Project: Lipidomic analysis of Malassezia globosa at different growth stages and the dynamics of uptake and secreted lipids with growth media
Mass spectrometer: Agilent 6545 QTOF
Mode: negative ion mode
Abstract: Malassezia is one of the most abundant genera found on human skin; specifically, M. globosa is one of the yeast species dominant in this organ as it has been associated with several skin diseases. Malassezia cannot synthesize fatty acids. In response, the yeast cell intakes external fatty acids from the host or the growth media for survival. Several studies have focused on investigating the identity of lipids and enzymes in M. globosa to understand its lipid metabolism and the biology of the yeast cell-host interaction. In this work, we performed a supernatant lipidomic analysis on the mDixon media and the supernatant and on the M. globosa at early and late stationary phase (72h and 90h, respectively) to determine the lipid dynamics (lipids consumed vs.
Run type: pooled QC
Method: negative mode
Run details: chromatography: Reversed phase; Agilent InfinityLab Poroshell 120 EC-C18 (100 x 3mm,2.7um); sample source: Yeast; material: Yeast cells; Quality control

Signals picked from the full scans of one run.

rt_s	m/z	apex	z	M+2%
41	675.346	1.9e3	1	-
41	620.914	1.3e3	-	-
41	680.882	1.3e3	1	-
41	636.871	1.3e3	1	48
41	1249.666	1.2e3	1	-
41	1381.746	1.1e3	1	-
41	643.320	1.0e3	-	-
41	634.930	2.3e3	1	39
41	768.879	2.2e3	1	37
41	199.023	1.5e3	-	-
41	631.321	1.2e3	-	-
41	118.040	1.2e3	-	-
41	1293.691	1.2e3	1	-
41	895.477	1.2e3	1	-
41	648.855	1.1e3	1	74
41	1161.615	1.1e3	1	-
42	215.005	2.6e3	-	-
42	1046.569	2.4e3	-	-
42	182.979	2.1e3	-	-
42	719.372	2.0e3	1	-
42	348.955	1.8e3	-	-
42	466.997	1.5e3	-	-
42	487.307	1.4e3	-	-
42	116.025	1.4e3	-	-
42	742.880	1.3e3	1	89
42	1205.642	1.0e3	1	-
42	182.988	1.3e3	-	-
42	168.963	1.3e3	-	-
42	851.451	1.2e3	-	-
42	669.899	1.1e3	-	-
42	339.201	1.7e3	-	-
42	113.025	1.6e3	-	-
42	260.957	1.4e3	-	-
42	287.056	1.3e3	-	-
42	389.021	1.1e3	-	-
43	157.012	1.8e3	-	-
43	334.939	1.5e3	-	-
43	174.002	1.1e3	-	-
43	218.072	2.5e3	-	-
43	303.088	2.3e3	-	-
43	131.036	1.5e3	-	-
43	216.012	1.5e3	-	-
43	121.041	1.5e3	-	-
43	345.099	1.4e3	-	-
43	116.041	3.1e3	-	-
43	114.025	1.9e3	-	-
43	433.133	1.7e3	-	-
43	230.072	1.6e3	-	-
43	263.095	1.4e3	-	-
43	211.055	1.3e3	-	-
43	216.057	1.2e3	-	-
44	189.039	3.0e3	-	-
44	259.100	2.3e3	-	-
44	230.108	2.0e3	-	-
44	292.088	2.0e3	-	-
44	261.079	1.8e3	-	-
44	217.034	1.8e3	-	-
44	188.042	1.6e3	-	-
44	276.052	1.5e3	-	-
44	217.069	1.3e3	-	-
44	161.045	1.3e3	-	-
44	147.045	1.3e3	-	-
44	247.064	1.2e3	-	-
44	289.072	1.1e3	-	-
44	233.045	3.1e3	-	-
44	205.052	2.5e3	-	-
44	259.043	2.3e3	-	-
44	261.040	2.1e3	-	-
44	187.041	2.0e3	-	-
44	287.075	1.7e3	-	-
44	258.045	1.6e3	-	-
44	159.028	1.6e3	-	-
44	231.049	1.5e3	-	-
44	207.047	1.4e3	-	-
44	157.068	1.4e3	-	-
44	186.043	1.2e3	-	-
44	168.836	1.1e3	-	-
44	131.014	3.0e3	-	-
44	130.017	2.6e3	-	-
44	204.017	2.1e3	-	-
44	119.050	1.7e3	-	-
44	232.048	1.7e3	-	-
44	219.032	1.4e3	-	-
44	203.018	1.3e3	-	-
44	305.048	1.3e3	-	-
44	170.833	1.3e3	-	-
44	201.075	1.2e3	-	-
44	278.070	1.2e3	-	-
44	202.039	1.1e3	-	-
44	234.045	1.1e3	-	-
44	202.020	1.0e3	-	-
45	133.009	2.6e3	-	-
45	163.039	1.5e3	-	-
45	177.017	1.1e3	-	-
45	132.013	1.9e3	-	-
45	255.234	1.1e3	-	-
45	223.798	2.2e3	-	-
46	225.795	1.7e3	-	-
46	221.800	1.7e3	-	-
46	675.346	1.4e3	1	-
